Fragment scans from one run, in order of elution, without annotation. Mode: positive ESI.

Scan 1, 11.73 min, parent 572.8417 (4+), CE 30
DOMINANT: 177.1122, 193.0497, 237.0759, 281.1022 | MAJOR: 325.1288, 221.1388, 199.1252, 176.0756, 369.1551 | MINOR: 198.0888, 168.1072, 243.1514, 413.1824, 194.0531, 265.1652, 175.0966, 282.1058, 190.1202, 243.6522, 221.6401, 283.1747, 220.1022, 457.2075, 327.2030, 309.1913, 448.1405, 178.1156, 568.8364, 326.1327, 238.0796, 263.0911, 176.5771, 323.1123, 307.1175, 164.1043, 313.2749

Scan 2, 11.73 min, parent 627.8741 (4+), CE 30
DOMINANT: 177.1123, 193.0497, 237.0762, 281.1024 | MAJOR: 221.1387, 325.1287, 199.1255, 176.0758, 369.1548 | MINOR: 243.1518, 198.0891, 265.1650, 175.0966, 413.1817, 283.1754, 220.1028, 251.6654, 229.6519, 190.1200, 178.1157, 238.0791, 282.1053, 205.1078, 273.6777, 309.1916, 307.1181, 243.6528, 327.2032, 221.6406, 194.0533, 207.6387, 326.1339, 219.0655, 263.0919, 199.6271, 255.0865

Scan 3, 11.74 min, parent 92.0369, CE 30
DOMINANT: 89.0022, 52.0188 | MAJOR: 59.9308 | MINOR: 57.8984

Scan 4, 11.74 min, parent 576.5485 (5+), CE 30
DOMINANT: 281.1024, 237.0760, 325.1288, 221.1388 | MAJOR: 199.1255, 369.1552, 198.0889, 243.1516 | MINOR: 413.1824, 283.1754, 265.1642, 220.1031, 457.2088, 282.1063, 309.1914, 221.6408, 326.1325, 715.9255, 307.1185, 327.2017, 238.0794, 243.6523, 716.1768, 263.0919, 251.6654, 219.0656, 229.6517, 219.1231, 573.1437, 239.1496, 572.5845, 762.4389, 199.6272, 255.0859, 716.4281, 679.4116

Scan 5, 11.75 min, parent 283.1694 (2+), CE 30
DOMINANT: 85.0286 | MAJOR: 283.1688 | MINOR: 60.0814, 81.0701, 95.0856, 89.0599, 67.0547, 144.1019, 93.0700, 91.0543, 222.6591, 88.0396, 105.0698, 79.0547, 121.1015, 162.1127, 301.2171, 109.1014, 133.1013, 107.0858, 119.0857, 69.0704, 97.4213, 180.6123, 135.1166, 131.0858, 97.4282, 201.6364, 151.0759, 55.0548, 187.6198, 147.1167, 133.0860 | TRACE: 83.0860, 167.6047, 194.6280

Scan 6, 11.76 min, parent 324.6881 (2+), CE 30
DOMINANT: 87.0442 | MAJOR: 85.0285, 101.0597 | MINOR: 59.0498, 193.0493, 149.0234, 93.0700, 81.0700, 95.0856, 67.0545, 60.0815, 235.6681, 144.1016, 84.0443, 73.0289, 79.0548, 119.0856, 107.0855, 109.1012, 69.0705, 193.6205, 324.6902, 93.0369, 105.0697 | TRACE: 289.1779, 187.6203, 70.0055, 91.0541, 210.9178, 102.0641, 105.2781, 121.1014, 169.2231, 67.8863, 83.0859, 648.9386

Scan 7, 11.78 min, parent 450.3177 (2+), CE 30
DOMINANT: 89.0597 | MAJOR: 117.0911, 133.0859, 110.0362, 73.0289, 68.0299 | MINOR: 87.0440, 177.1119, 175.1331, 708.4744, 397.3117, 433.3311, 97.4272, 650.4305, 459.2830, 80.0548, 99.0803, 149.0237, 379.2990, 153.9989, 81.0702, 88.0231, 221.1383, 161.1329, 251.1796, 109.1010, 575.3679, 237.0758, 95.0857, 517.3265, 101.0962, 102.0679, 415.3226, 101.0598, 110.5386, 651.4292

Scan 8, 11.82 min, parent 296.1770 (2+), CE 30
DOMINANT: 85.0286 | MINOR: 296.1781, 60.0814, 81.0701, 95.0855, 67.0548, 79.0546, 93.0700, 91.0542, 119.0855, 131.0854, 144.1022, 105.0700, 235.6668, 88.0394, 121.1012, 133.1011, 109.1013, 107.0855, 145.1013, 117.0698 | TRACE: 135.1166, 173.1326, 256.1544, 69.0704, 200.6277, 327.2320, 86.0320, 159.1168, 193.6199, 147.1170, 175.1479, 97.4285, 162.1126, 55.0550, 97.4214

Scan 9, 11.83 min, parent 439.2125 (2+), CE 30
DOMINANT: 206.0575 | MINOR: 206.5592, 325.1283, 184.0443, 89.0598, 347.1415, 385.0919, 325.6304, 133.0858, 429.1194, 473.1451, 193.0498, 333.6425 | TRACE: 347.6424, 355.6552, 184.5464, 195.1231, 303.1148, 517.1710, 334.1437, 162.0307, 239.1481, 303.6168, 356.1569

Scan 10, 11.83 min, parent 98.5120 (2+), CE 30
DOMINANT: 81.0701, 67.8879, 87.0042 | MAJOR: 79.0547, 57.9354, 72.9376, 113.9636 | MINOR: 131.9740, 90.9479, 55.0548, 116.9946, 187.3447, 63.2839, 116.1124, 90.4680, 78.8525, 57.0344, 130.3395

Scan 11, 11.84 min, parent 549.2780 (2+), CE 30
DOMINANT: 193.0496 | MAJOR: 89.0598, 110.0362, 237.0758, 133.0859, 149.0234, 429.1182, 385.0918, 206.0576 | MINOR: 435.7386, 87.0442, 177.1122, 427.2250, 531.7599, 88.0232, 281.1022, 888.4808, 194.0529, 184.0443, 436.2398, 430.1216, 341.0658, 110.5379, 206.5593, 386.0963 | TRACE: 652.4124, 473.1453, 532.2614, 238.0795, 359.0760, 325.1276, 523.2462, 889.4792, 102.0675, 844.4545, 369.1539

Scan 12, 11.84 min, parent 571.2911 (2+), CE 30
DOMINANT: 193.0495, 89.0598 | MAJOR: 110.0362, 133.0859, 237.0759, 149.0234, 429.1180, 385.0916, 206.0575 | MINOR: 87.0441, 177.1122, 88.0232, 457.7516, 553.7720, 281.1020, 184.0443, 449.2384, 194.0530, 110.5379, 102.0676, 473.1455, 80.0547, 341.0656, 932.5063, 221.1387, 430.1223, 325.1285, 554.2744, 696.4372, 386.0956, 545.2592 | TRACE: 359.0759, 458.2529, 206.5592, 124.0805, 238.0792

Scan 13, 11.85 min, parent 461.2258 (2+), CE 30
DOMINANT: 206.0576 | MAJOR: 184.0442, 89.0598 | MINOR: 347.1417, 206.5592, 385.0920, 325.1284, 369.1550, 133.0859, 473.1439, 193.0493, 429.1170, 347.6433, 355.6555 | TRACE: 67.8684, 184.5463, 369.6565, 110.0361, 162.0311, 377.6675, 149.0233, 444.1974, 325.6297, 333.6422, 517.1719, 85.0286, 443.1880, 239.1482, 341.0651, 73.0290, 177.1123, 359.0770, 386.0939, 207.0600, 237.0764, 443.1315

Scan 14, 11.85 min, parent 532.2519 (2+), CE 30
DOMINANT: 89.0598, 206.0576, 193.0496, 110.0363, 133.0859 | MAJOR: 237.0758, 149.0235, 429.1183, 184.0443, 177.1121, 206.5591, 87.0442 | MINOR: 385.0918, 88.0232, 281.1024, 162.0313, 101.0596, 325.1277, 473.1435, 102.0676, 80.0547, 110.5379, 194.0529, 221.1385, 430.1208, 238.0787, 117.0911, 103.0389, 199.1256, 184.5458, 85.0288, 155.0992, 131.0701, 255.0862, 124.0806 | TRACE: 176.0756

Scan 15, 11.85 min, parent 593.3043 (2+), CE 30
DOMINANT: 193.0496, 89.0598, 110.0362 | MAJOR: 133.0859, 429.1181, 237.0759, 385.0918, 149.0234, 206.0576 | MINOR: 177.1122, 87.0442, 575.7855, 184.0444, 740.4634, 479.7650, 281.1021, 88.0232, 102.0676, 473.1446, 221.1384, 303.1704, 430.1222, 576.2871, 180.1019, 341.0661, 194.0529, 110.5379, 206.5592, 567.2731, 359.0764, 124.0811, 386.0947, 723.4374, 117.0911, 325.1281, 471.2514

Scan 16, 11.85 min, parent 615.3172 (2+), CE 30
DOMINANT: 89.0598, 193.0497, 133.0860, 110.0363 | MAJOR: 429.1184, 206.0577, 237.0760, 385.0921, 149.0235, 87.0442, 177.1122 | MINOR: 597.7987, 184.0444, 88.0233, 221.1387, 102.0676, 281.1024, 473.1443, 784.4915, 430.1223, 124.0808, 598.3004, 206.5593, 341.0660, 199.1255, 325.1286, 146.0940, 117.0911, 194.0533, 110.5380, 386.0954, 359.0764, 131.0704, 606.8036, 589.2859 | TRACE: 176.0757

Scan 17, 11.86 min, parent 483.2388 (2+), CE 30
DOMINANT: 162.1126 | MINOR: 206.0577, 117.0911, 424.1793, 89.0599, 184.0444 | TRACE: 206.5594, 103.0390, 175.1331, 347.1422, 163.1163, 385.0927, 85.0286, 133.0859, 369.1544

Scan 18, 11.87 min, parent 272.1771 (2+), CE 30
DOMINANT: 85.0286, 69.0704 | MAJOR: 83.0858, 55.0549, 97.1012, 88.0394 | MINOR: 60.0814, 162.1127, 81.0702, 144.5670, 95.0856, 461.2688, 57.0705, 447.2531, 144.1020, 235.6324, 155.6044, 109.1013, 148.5966, 151.5749, 433.2374, 67.0548, 475.2844, 199.6217, 130.0863, 111.1169, 157.5749, 141.5886, 419.2219, 487.2842, 71.0860, 244.1459, 183.6358, 93.0700, 162.6124 | TRACE: 212.6295

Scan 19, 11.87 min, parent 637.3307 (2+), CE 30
DOMINANT: 89.0598, 133.0859, 193.0496, 110.0363 | MAJOR: 206.0576, 429.1183, 237.0760, 385.0919, 177.1122, 149.0235 | MINOR: 102.0675, 184.0444, 221.1386, 473.1444, 619.8118, 281.1022, 88.0232, 124.0806, 206.5593, 828.5159, 131.0703, 430.1216, 117.0910, 199.1253, 146.0938, 620.3131, 110.5380, 341.0658, 325.1284, 176.0755, 628.8167, 386.0949, 194.0530, 155.0991, 517.1702, 243.1518

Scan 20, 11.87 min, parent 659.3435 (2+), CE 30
DOMINANT: 133.0859, 193.0496, 110.0362, 206.0576, 429.1182 | MAJOR: 177.1122, 385.0919, 149.0235, 237.0760 | MINOR: 184.0443, 221.1386, 102.0676, 473.1445, 641.8251, 206.5593, 124.0807, 281.1021, 117.0910, 199.1253, 872.5423, 430.1214, 131.0702, 325.1284, 341.0660, 146.0938, 110.5379, 176.0756, 386.0953, 103.0390, 162.0313, 155.0992, 517.1709, 650.8301, 243.1518, 194.0531, 168.1069

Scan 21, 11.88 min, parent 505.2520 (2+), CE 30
DOMINANT: 206.0576 | MAJOR: 89.0598, 184.0444, 133.0859 | MINOR: 206.5595, 385.0922, 110.0362, 369.1551, 193.0496, 391.1675, 73.0289, 347.1416, 429.1192, 473.1444, 399.6813, 177.1124, 87.0442, 377.6668, 149.0231, 369.6570, 325.1281, 102.0676, 421.6943, 162.0316, 126.0221, 97.4238, 413.1800 | TRACE: 380.3012, 237.0760, 517.1725, 184.5467, 391.6701, 355.6547, 488.2271, 281.1028, 488.7292

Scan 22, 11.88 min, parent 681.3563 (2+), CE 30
DOMINANT: 133.0859, 193.0496, 206.0576, 110.0363 | MAJOR: 429.1182, 177.1122, 149.0235, 385.0919, 237.0760 | MINOR: 184.0443, 102.0675, 221.1387, 473.1442, 281.1021, 206.5593, 117.0910, 124.0806, 199.1252, 663.8390, 131.0703, 146.0939, 110.5379, 162.0312, 430.1218, 672.8435, 341.0663, 916.5684, 325.1281, 681.3534, 386.0948, 103.0389, 243.1517, 194.0531, 155.0991, 168.1070, 134.0892

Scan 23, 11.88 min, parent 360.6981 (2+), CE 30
DOMINANT: 84.0446, 130.0498, 85.0286 | MAJOR: 360.6983 | MINOR: 591.3459, 60.0814, 67.0548, 352.1851, 95.0855, 81.0701, 91.0542, 144.1020, 130.0861, 105.0698, 93.0699, 79.0546, 119.0857, 131.0854, 592.3492, 235.6673, 162.1127, 107.0856, 296.1794, 352.6867, 117.0699 | TRACE: 133.1010, 121.1011, 55.0549, 159.1167, 84.0810, 69.0704, 109.1011, 88.0395, 135.1167, 145.1021, 256.1539

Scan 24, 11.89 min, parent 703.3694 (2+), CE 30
DOMINANT: 133.0859, 206.0576, 193.0496 | MAJOR: 110.0362, 429.1181, 177.1122, 149.0235, 385.0917, 237.0759 | MINOR: 184.0443, 221.1385, 102.0675, 473.1446, 206.5592, 124.0806, 281.1021, 117.0910, 131.0702, 199.1252, 146.0939, 325.1282, 430.1213, 110.5380, 341.0655, 162.0312, 386.0952, 113.0598, 685.8514, 703.3699, 155.0991, 103.0389, 517.1712, 694.8562, 194.0530, 243.1517, 359.0762

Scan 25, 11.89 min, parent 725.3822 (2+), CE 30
DOMINANT: 133.0859, 193.0496, 206.0576 | MAJOR: 429.1183, 110.0363, 177.1122, 385.0920, 149.0235, 237.0760, 184.0443 | MINOR: 221.1386, 473.1445, 102.0676, 206.5593, 124.0807, 117.0910, 725.3818, 281.1021, 199.1254, 430.1214, 131.0703, 341.0659, 146.0939, 716.8704, 162.0312, 386.0951, 517.1707, 707.8636, 194.0530, 110.5379, 243.1516, 325.1285, 103.0390, 359.0767, 155.0991, 168.1070

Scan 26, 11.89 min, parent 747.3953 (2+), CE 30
DOMINANT: 133.0859, 206.0576, 193.0497 | MAJOR: 110.0363, 429.1184, 385.0920, 177.1122, 149.0235, 237.0760, 184.0443 | MINOR: 221.1386, 473.1451, 206.5593, 747.3961, 117.0911, 281.1023, 124.0806, 430.1221, 199.1254, 131.0703, 341.0659, 738.8835, 162.0312, 325.1285, 386.0960, 103.0389, 517.1699, 113.0598, 146.0939, 229.6520, 155.0990, 194.0530, 359.0763, 168.1068, 739.3835, 1048.6465

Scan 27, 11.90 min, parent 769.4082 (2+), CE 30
DOMINANT: 133.0859, 206.0576, 193.0497 | MAJOR: 429.1184, 385.0921, 177.1123, 110.0363, 149.0235, 237.0760 | MINOR: 184.0444, 473.1446, 206.5592, 221.1386, 769.4110, 117.0910, 430.1221, 281.1023, 386.0955, 124.0808, 199.1253, 162.0312, 113.0597, 517.1699, 341.0660, 146.0938, 131.0704, 325.1288, 359.0764, 194.0532, 155.0990, 110.5379, 134.0893, 184.5461, 229.6517, 175.0964, 761.3966

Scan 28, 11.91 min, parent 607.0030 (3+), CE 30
DOMINANT: 206.0576 | MAJOR: 133.0859, 193.0496, 177.1122, 184.0443, 385.0919 | MINOR: 149.0235, 206.5592, 237.0758, 429.1183, 221.1385, 473.1445, 162.0312, 281.1023, 199.1254, 184.5460, 243.1518, 325.1285, 155.0991, 146.0936, 131.0703, 386.0948 | TRACE: 194.0532, 430.1223, 517.1693, 168.1070, 805.4661, 369.1545, 175.0968, 341.0664, 134.0891, 265.1645, 901.4910, 359.0767, 531.3119, 474.1481

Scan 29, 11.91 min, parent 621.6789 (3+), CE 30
DOMINANT: 206.0576 | MAJOR: 133.0859, 193.0497, 184.0443, 177.1122 | MINOR: 206.5593, 385.0920, 149.0235, 429.1183, 237.0760, 221.1387, 162.0313, 473.1450, 199.1253, 281.1022, 146.0940, 184.5461, 325.1286, 207.0615 | TRACE: 243.1517, 155.0991, 517.1713, 168.1068, 131.0704, 386.0952, 430.1218, 194.0529, 175.0966, 369.1545, 341.0662, 176.0755, 265.1647, 359.0769, 272.0969, 229.6522, 134.0894

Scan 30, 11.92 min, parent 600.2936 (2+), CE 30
DOMINANT: 206.0575, 89.0598, 133.0859 | MAJOR: 184.0443, 110.0362, 87.0442, 177.1121, 193.0495 | MINOR: 206.5591, 385.0919, 149.0234, 102.0675, 162.0312, 103.0389, 221.1383, 299.1393, 124.0807, 429.1183, 237.0759, 88.0232, 199.1254, 473.1458, 117.0910, 184.5460, 281.1020, 131.0703, 146.0937, 155.0992 | TRACE: 134.0892, 325.1279, 207.0608, 90.0630, 168.1068, 243.1514, 175.0964, 113.0597

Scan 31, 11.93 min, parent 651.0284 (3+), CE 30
DOMINANT: 206.0577 | MAJOR: 193.0498, 184.0445, 177.1123 | MINOR: 385.0923, 206.5594, 429.1187, 149.0236, 237.0762, 221.1389, 162.0314, 473.1450, 281.1023, 199.1254, 325.1290, 184.5462, 243.1519, 146.0939 | TRACE: 386.0957, 517.1720, 155.0993, 265.1651, 175.0967, 168.1070, 194.0534, 369.1548, 430.1221, 207.0612, 176.0758, 283.1754, 134.0895, 272.0967, 359.0774, 251.6649, 341.0661, 474.1494

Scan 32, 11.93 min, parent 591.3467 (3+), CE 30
DOMINANT: 591.3469 | MINOR: 206.0577, 133.0860, 130.0864, 144.1021, 184.0444, 177.1123, 206.5595 | TRACE: 193.0497, 385.0923, 149.0237, 221.1388, 162.0313, 131.0854, 429.1183, 473.1456, 343.1655, 237.0763, 148.0970, 199.1257, 243.1505, 124.0807, 145.1013, 184.5462, 281.1021, 325.1288, 129.0700, 411.2547, 456.3119, 207.0609, 131.0706, 143.0859, 155.0993, 369.1556, 157.1015, 283.1752

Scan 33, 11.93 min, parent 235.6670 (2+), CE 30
DOMINANT: 85.0287 | MAJOR: 235.6672, 60.0814 | MINOR: 81.0703, 144.1021, 162.1127, 95.0856, 67.0548, 105.0699, 93.0699, 200.6283, 131.0857, 91.0542, 79.0546, 119.0856, 133.1013, 193.6200, 327.2319, 107.0856, 121.1013, 117.0700, 207.6364, 173.6043, 159.1172, 145.1014, 67.8053, 109.1014, 160.5968, 173.1326, 167.6045, 147.5888, 186.6127 | TRACE: 147.1171, 194.6274, 174.6126, 179.6044

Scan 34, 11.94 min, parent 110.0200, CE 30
DOMINANT: 97.4263 | MINOR: 96.8207, 56.5482, 50.5467, 79.4818, 66.2933

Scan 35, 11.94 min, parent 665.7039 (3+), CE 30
DOMINANT: 206.0578 | MAJOR: 193.0498, 184.0445, 177.1123 | MINOR: 206.5595, 385.0924, 149.0236, 429.1189, 237.0763, 221.1388, 162.0314, 473.1451, 281.1026, 199.1254, 146.0940, 325.1292, 184.5460 | TRACE: 207.0623, 243.1519, 517.1713, 155.0993, 265.1649, 175.0968, 369.1546, 168.1072, 386.0952, 341.0667, 283.1752, 272.0972, 359.0761, 430.1212, 194.0531, 176.0756, 190.1201, 229.6519, 219.0657

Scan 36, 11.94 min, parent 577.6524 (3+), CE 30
DOMINANT: 206.0577 | MAJOR: 133.0860, 184.0444 | MINOR: 206.5594, 177.1124, 193.0498, 385.0922, 149.0236, 162.0314, 429.1192, 473.1449, 221.1390, 184.5461, 237.0761, 124.0807 | TRACE: 146.0939, 199.1254, 131.0704, 281.1029, 207.0613, 155.0992, 325.1289, 517.1702, 386.0963, 243.1518, 168.1070, 134.0893, 369.1557, 175.0965, 219.0657, 162.5329, 272.0965, 341.0659, 283.1761, 474.1492, 457.2069

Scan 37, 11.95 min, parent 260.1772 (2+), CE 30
DOMINANT: 85.0287 | MAJOR: 57.0706, 86.9902, 58.9957 | MINOR: 398.3261, 60.0814, 237.1736, 71.0861, 342.2651, 105.0006, 300.2162, 314.2326, 328.2483, 286.2007, 85.1018, 258.1697, 144.1017, 399.3293, 272.1850, 269.1766, 95.0857, 109.1010 | TRACE: 371.2291, 237.2422, 70.4995, 128.9714, 169.8143, 54.4063, 54.7284, 80.5102, 70.5601, 78.5723, 81.0527

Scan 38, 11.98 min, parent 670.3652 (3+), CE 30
DOMINANT: 206.0578 | MAJOR: 177.1124, 193.0498, 184.0444 | MINOR: 149.0236, 206.5594, 385.0925, 237.0762, 221.1389, 281.1023, 199.1253, 162.0314, 429.1187, 325.1288, 155.0993, 146.0940, 243.1523, 473.1457, 184.5462, 168.1071, 175.0969, 207.0624, 369.1555 | TRACE: 283.1758, 176.0760, 219.0650, 386.0958, 194.0534, 265.1654, 190.1203, 302.0788, 198.0893, 413.1797, 517.1691, 430.1209, 228.0704

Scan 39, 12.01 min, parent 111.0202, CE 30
DOMINANT: 97.4251, 85.3932, 105.6087, 53.8030

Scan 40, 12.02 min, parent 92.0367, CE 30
DOMINANT: 89.0020, 52.0188 | MAJOR: 59.9310

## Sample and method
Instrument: Thermo Scientific Q Exactive Plus
